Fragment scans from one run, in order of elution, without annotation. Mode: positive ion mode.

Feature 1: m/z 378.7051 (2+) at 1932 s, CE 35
226.093 1589,
244.251 658,
251.151 454,
263.102 6196,
264.139 1041,
305.207 1315,
305.817 605,
312.846 826,
321.383 6978,
339.440 436,
356.024 1733,
357.220 452,
361.118 989,
364.459 377,
369.707 4124,
370.519 6294,
373.661 329,
400.261 440,
436.254 649,
476.296 1057,
477.351 569,
494.387 10000,
495.340 2742,
513.360 2449,
514.319 582,
609.462 481

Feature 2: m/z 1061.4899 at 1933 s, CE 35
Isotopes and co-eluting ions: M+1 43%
817.573 311,
945.546 480,
963.554 10000,
1043.495 545

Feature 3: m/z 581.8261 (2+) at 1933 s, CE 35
219.129 2145,
247.062 2123,
450.055 975,
458.974 7939,
502.567 890,
507.230 762,
507.935 1469,
516.568 3718,
523.400 930,
524.277 849,
525.579 3347,
532.577 9585,
559.069 866,
561.417 953,
564.334 2629,
573.239 9214,
574.053 1117,
602.392 907,
689.679 800,
731.474 4177,
732.523 1045,
768.429 903,
770.523 1364,
785.488 5566,
786.576 1494,
788.607 1981,
789.556 1027,
859.637 892,
898.592 1440,
899.586 2394,
900.654 897,
902.554 1199,
903.768 760,
916.548 10000,
917.690 3960,
932.686 779

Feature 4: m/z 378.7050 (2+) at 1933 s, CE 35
226.054 1471,
244.232 411,
251.233 418,
263.159 6196,
264.158 870,
305.358 1621,
312.966 901,
321.399 7261,
322.340 375,
339.358 369,
355.996 2214,
357.223 388,
361.052 1185,
370.043 10000,
370.908 1791,
400.148 382,
435.912 304,
466.331 302,
476.260 1149,
477.368 551,
494.376 9741,
495.344 2262,
513.311 2437,
514.318 779,
591.676 327,
609.551 502

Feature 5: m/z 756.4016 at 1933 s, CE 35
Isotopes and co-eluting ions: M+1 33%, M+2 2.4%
339.351 660,
363.280 304,
364.287 719,
379.377 384,
381.335 366,
382.363 624,
400.220 560,
407.348 378,
466.432 836,
476.377 1683,
477.421 457,
494.444 10000,
513.322 352,
591.365 345,
641.511 1677,
738.308 925,
739.524 513

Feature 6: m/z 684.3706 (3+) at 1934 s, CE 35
549.997 668,
583.171 3467,
585.372 491,
607.759 660,
608.360 1428,
614.746 382,
620.682 848,
626.674 5723,
631.600 419,
635.179 1334,
641.067 10000,
647.164 441,
672.805 441,
734.240 1116,
911.217 645,
960.779 381,
1897.663 780,
1981.585 333,
1982.718 357,
1993.641 376

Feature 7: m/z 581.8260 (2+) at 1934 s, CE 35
219.109 1510,
244.116 642,
247.035 1821,
450.297 696,
458.952 7168,
467.029 1045,
485.191 584,
507.695 1332,
516.329 2275,
517.032 1467,
524.141 933,
525.375 1858,
526.028 1122,
532.594 10000,
558.872 828,
561.392 593,
564.579 3713,
572.840 3479,
573.549 6294,
602.504 1057,
689.511 784,
731.459 3242,
732.544 755,
768.492 892,
770.686 989,
785.522 5420,
786.502 1812,
788.581 1996,
789.655 842,
898.555 1584,
899.571 1982,
902.565 1746,
903.586 717,
916.545 8003,
917.545 3132,
932.605 1359

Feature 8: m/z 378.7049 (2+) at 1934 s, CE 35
209.076 356,
226.076 1025,
244.050 392,
251.136 384,
263.101 5845,
264.247 729,
305.428 1293,
313.006 1102,
321.420 6460,
339.205 313,
356.022 1396,
357.103 345,
360.942 850,
361.940 589,
364.418 384,
370.037 8950,
370.866 2186,
400.272 359,
476.365 925,
477.345 547,
494.378 10000,
495.371 2335,
496.434 384,
513.308 2460,
514.287 795,
609.435 861

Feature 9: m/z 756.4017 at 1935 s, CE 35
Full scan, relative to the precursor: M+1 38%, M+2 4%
339.324 593,
364.223 800,
379.331 388,
381.236 329,
382.252 766,
400.241 583,
407.350 347,
466.431 723,
476.386 1587,
477.409 513,
494.362 10000,
591.408 382,
641.450 1497,
738.426 633,
739.491 746

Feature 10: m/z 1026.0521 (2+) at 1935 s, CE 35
585.376 421,
824.159 423,
873.850 928,
911.348 621,
930.424 1562,
931.209 388,
939.450 10000,
960.903 1076,
1008.998 470,
1017.301 762,
1358.807 532,
1359.834 431,
1466.866 655,
1467.944 386,
1495.866 328,
1886.096 439,
1965.360 674,
1966.353 745,
1970.720 1098,
1989.973 609

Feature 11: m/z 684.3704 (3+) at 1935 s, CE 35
549.929 601,
583.053 4180,
585.380 445,
608.260 2241,
614.643 414,
620.954 1040,
626.683 6792,
631.706 695,
635.134 1538,
641.097 10000,
647.196 608,
672.884 539,
734.292 1650,
824.286 352,
911.310 1092,
960.870 353,
1883.146 304,
1909.874 382,
1947.394 354,
1954.847 616,
1957.804 1238

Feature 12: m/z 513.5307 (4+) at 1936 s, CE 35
456.278 1177,
474.033 565,
481.012 3093,
583.100 354,
608.046 7354,
641.060 10000,
1899.605 381,
1922.509 300,
1932.983 349

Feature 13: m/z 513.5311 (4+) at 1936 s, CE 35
456.209 1237,
473.967 708,
480.904 2520,
564.967 396,
607.919 7446,
640.951 10000,
1916.324 338,
1954.331 466,
1987.605 326,
1998.385 580

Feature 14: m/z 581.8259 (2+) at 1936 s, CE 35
219.134 2137,
247.094 1467,
458.986 7344,
467.035 1218,
502.559 713,
507.301 901,
507.978 1432,
516.530 4265,
524.153 1519,
525.611 3230,
532.527 9351,
559.039 1384,
561.605 960,
563.800 663,
564.628 3708,
573.224 6787,
574.058 1204,
602.516 1324,
689.494 768,
713.511 743,
731.424 3425,
732.435 973,
768.554 845,
770.586 948,
785.505 5283,
786.570 2030,
788.549 2737,
789.607 679,
859.579 879,
898.494 1443,
899.604 2448,
902.577 1578,
903.582 989,
916.522 10000,
917.601 3467,
932.744 1104

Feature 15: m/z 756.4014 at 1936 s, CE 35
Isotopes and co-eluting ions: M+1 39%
339.275 551,
364.211 1022,
381.273 341,
382.349 790,
400.213 681,
466.365 781,
476.375 1559,
477.349 598,
494.339 10000,
591.453 415,
641.412 1549,
738.480 684,
739.484 621

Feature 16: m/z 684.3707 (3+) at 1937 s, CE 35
550.144 556,
576.222 300,
583.061 4600,
585.471 494,
602.140 336,
608.016 2377,
615.110 516,
620.420 447,
621.119 690,
625.890 348,
626.702 6621,
631.658 741,
635.086 1851,
641.029 10000,
647.073 509,
673.175 311,
734.266 1439,
911.242 1033,
960.925 361,
1899.128 1093,
1916.146 1364,
1938.243 641,
1944.948 2289,
1951.342 349,
1953.766 1399,
1984.787 382

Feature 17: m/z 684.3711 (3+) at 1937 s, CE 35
550.000 873,
564.897 398,
582.960 4692,
585.432 542,
601.932 309,
607.998 2634,
620.759 920,
626.596 8003,
631.602 788,
634.699 718,
635.321 803,
640.981 10000,
647.161 584,
734.208 2053,
824.323 374,
846.857 488,
911.368 1085,
960.788 477,
1947.808 678,
1960.199 803,
1965.433 2112,
1991.531 553,
1996.961 513

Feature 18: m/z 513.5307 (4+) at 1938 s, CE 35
456.207 1135,
474.083 601,
481.047 3030,
583.010 414,
608.021 6045,
641.044 10000,
1942.205 414,
1977.822 836,
1998.616 2698

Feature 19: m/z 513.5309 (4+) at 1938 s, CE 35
456.223 1086,
473.935 796,
480.966 2800,
583.094 419,
607.943 6431,
640.976 10000,
1965.652 820

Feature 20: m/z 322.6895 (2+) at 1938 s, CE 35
175.039 4551,
259.215 365,
288.257 1693,
304.963 1077,
313.662 4587,
339.040 1793,
401.452 453,
424.050 1953,
435.349 391,
452.120 10000

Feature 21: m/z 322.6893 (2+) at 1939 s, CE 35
175.048 5127,
288.251 1809,
304.965 800,
313.693 4351,
339.121 1740,
401.406 552,
424.147 1688,
452.133 10000

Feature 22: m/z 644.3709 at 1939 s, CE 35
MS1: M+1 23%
339.021 723,
357.197 540,
498.396 511,
515.427 4937,
609.482 410,
626.459 10000,
627.440 2751

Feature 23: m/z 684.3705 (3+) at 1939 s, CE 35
549.974 677,
565.028 383,
573.490 447,
582.996 4482,
585.345 596,
608.030 2258,
614.699 640,
620.734 1089,
626.648 6426,
631.643 1016,
635.029 2039,
640.998 10000,
646.967 542,
734.016 1191,
734.680 638,
846.925 424,
911.288 1069,
1942.722 307,
1951.279 937,
1974.909 488,
1979.262 3313,
1981.692 560,
1986.358 1127,
1988.804 1174,
1989.467 1636

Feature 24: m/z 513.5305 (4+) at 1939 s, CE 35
456.251 1261,
473.993 864,
481.012 2888,
565.044 323,
582.922 370,
608.016 7051,
641.033 10000,
1869.654 630,
1983.140 1093,
1996.543 474

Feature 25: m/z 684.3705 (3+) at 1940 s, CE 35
549.882 319,
583.130 3704,
585.376 439,
602.023 310,
607.965 1309,
608.612 342,
614.766 503,
620.504 361,
621.108 583,
626.046 382,
626.754 6582,
631.616 630,
635.253 1583,
641.130 10000,
647.218 650,
672.888 310,
734.264 1306,
910.944 406,
911.690 643,
1954.809 489,
1984.079 3135,
1985.679 422,
1996.184 1244

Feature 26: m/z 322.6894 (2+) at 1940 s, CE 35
175.127 4285,
288.312 1652,
304.977 927,
313.741 4978,
339.126 1609,
401.451 515,
424.089 2053,
435.222 338,
452.152 10000

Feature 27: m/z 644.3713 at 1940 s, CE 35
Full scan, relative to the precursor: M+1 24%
339.078 624,
357.124 494,
498.558 367,
515.433 4683,
609.475 355,
626.452 10000,
627.528 2842

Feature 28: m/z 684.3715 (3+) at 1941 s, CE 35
549.904 587,
577.172 512,
583.056 4751,
585.398 575,
602.159 379,
607.995 1528,
614.647 647,
620.791 1220,
626.616 7021,
631.581 687,
635.031 1919,
640.957 10000,
647.242 1012,
672.755 376,
734.203 2295,
824.186 472,
846.622 337,
911.307 1080,
1887.160 399,
1921.706 309,
1927.562 302,
1941.104 511,
1947.344 485,
1987.056 665,
1997.175 303,
1998.520 394

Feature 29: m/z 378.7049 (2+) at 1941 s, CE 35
216.061 462,
226.106 1844,
227.060 508,
244.172 1559,
251.167 392,
263.133 5630,
264.233 1443,
288.202 506,
305.340 2041,
312.779 1099,
321.457 5967,
322.352 472,
339.337 403,
355.744 901,
356.458 452,
357.451 371,
361.076 1179,
361.947 1508,
362.791 1131,
370.090 9062,
371.057 6313,
371.913 359,
400.264 313,
401.332 602,
471.387 351,
476.303 743,
477.423 541,
494.355 10000,
495.384 3372,
496.463 447,
513.276 2283,
514.296 823,
515.438 4377,
584.427 337,
609.500 680,
654.512 1837

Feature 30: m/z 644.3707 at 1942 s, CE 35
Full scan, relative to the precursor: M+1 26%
339.122 583,
357.192 385,
384.251 323,
498.422 609,
515.427 4988,
609.561 366,
626.476 10000,
627.519 2959

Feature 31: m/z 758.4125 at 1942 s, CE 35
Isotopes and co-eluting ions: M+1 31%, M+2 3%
244.157 331,
340.408 424,
341.181 338,
358.276 534,
401.322 383,
471.357 1270,
476.411 435,
477.459 728,
494.329 2104,
495.364 3665,
496.361 635,
498.435 1042,
515.424 5981,
522.296 363,
567.320 480,
584.305 541,
642.495 912,
722.873 336,
723.596 924,
724.626 836,
739.664 483,
740.741 2568,
741.524 10000,
742.502 311

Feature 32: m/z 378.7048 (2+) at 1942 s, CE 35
175.110 777,
216.186 401,
226.126 1887,
227.194 556,
244.045 3052,
263.147 4514,
264.201 1403,
288.358 724,
305.242 1019,
305.903 543,
312.899 845,
321.527 6509,
322.415 658,
356.129 1320,
360.981 781,
361.934 1742,
362.932 2124,
370.116 6890,
371.081 10000,
371.886 689,
401.300 877,
471.198 689,
476.396 424,
477.524 668,
494.476 7593,
495.378 3862,
513.340 1724,
514.369 656,
515.442 7368,
516.556 672,
567.079 516,
584.312 706,
609.445 528,
644.636 463,
654.406 2859,
655.493 752

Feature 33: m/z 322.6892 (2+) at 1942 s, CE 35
175.059 5781,
175.987 378,
288.266 1855,
305.007 895,
313.797 6675,
339.054 2347,
401.436 479,
423.995 1710,
452.151 10000,
453.170 1818

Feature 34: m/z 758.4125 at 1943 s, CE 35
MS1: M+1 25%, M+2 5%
244.199 393,
340.268 324,
341.234 359,
358.188 853,
471.286 1150,
476.390 305,
477.428 678,
494.404 2324,
495.383 3389,
496.487 514,
498.368 970,
515.471 6206,
522.379 359,
567.448 341,
584.345 528,
642.479 724,
723.541 754,
724.564 1034,
739.611 416,
740.754 2510,
741.535 10000

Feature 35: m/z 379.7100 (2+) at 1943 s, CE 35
175.165 331,
216.083 325,
226.141 2427,
244.068 2188,
251.162 490,
263.138 6279,
264.225 1216,
288.372 483,
296.287 323,
305.421 1328,
312.914 814,
321.402 6943,
322.404 562,
339.259 623,
355.916 1123,
357.059 427,
361.177 930,
361.968 1091,
362.805 1318,
370.082 8936,
371.104 6670,
400.300 522,
401.436 611,
466.407 338,
476.338 617,
477.390 527,
494.370 10000,
495.390 3303,
496.338 335,
513.292 2446,
514.336 649,
515.414 4883,
584.319 356,
609.558 628,
654.502 1866,
655.526 417

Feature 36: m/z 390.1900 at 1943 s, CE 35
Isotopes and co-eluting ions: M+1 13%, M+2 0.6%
132.054 713,
240.974 410,
259.000 626,
354.180 692,
372.090 10000

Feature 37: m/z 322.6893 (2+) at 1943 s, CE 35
175.099 5171,
288.257 1929,
304.994 795,
311.076 304,
313.820 6416,
339.066 1918,
424.069 1628,
425.082 352,
435.193 324,
452.127 10000,
453.215 1635

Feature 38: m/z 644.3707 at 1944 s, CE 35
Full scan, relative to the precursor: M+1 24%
339.127 714,
357.135 588,
384.209 313,
498.436 450,
515.468 5127,
516.421 1411,
609.436 385,
610.537 323,
626.521 10000,
627.481 6206,
628.495 999

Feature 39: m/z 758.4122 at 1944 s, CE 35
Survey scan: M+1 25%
244.134 313,
339.243 331,
358.220 888,
401.290 432,
454.251 330,
471.294 1270,
494.455 1790,
495.400 2649,
496.482 342,
497.942 314,
498.574 842,
515.508 5640,
522.310 307,
539.519 337,
567.370 550,
584.406 526,
642.477 384,
723.521 913,
724.543 1108,
739.570 421,
740.612 1726,
741.520 10000,
742.613 399

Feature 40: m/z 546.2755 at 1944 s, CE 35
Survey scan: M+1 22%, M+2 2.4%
247.119 768,
300.096 1285,
371.232 1396,
399.216 10000,
528.249 728

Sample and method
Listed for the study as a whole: food metagenome, blank sample
Mass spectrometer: LTQ-FT (Thermo Fisher Scientific)
Sample: food: Cheeses (processed); organism: food metagenome
Project: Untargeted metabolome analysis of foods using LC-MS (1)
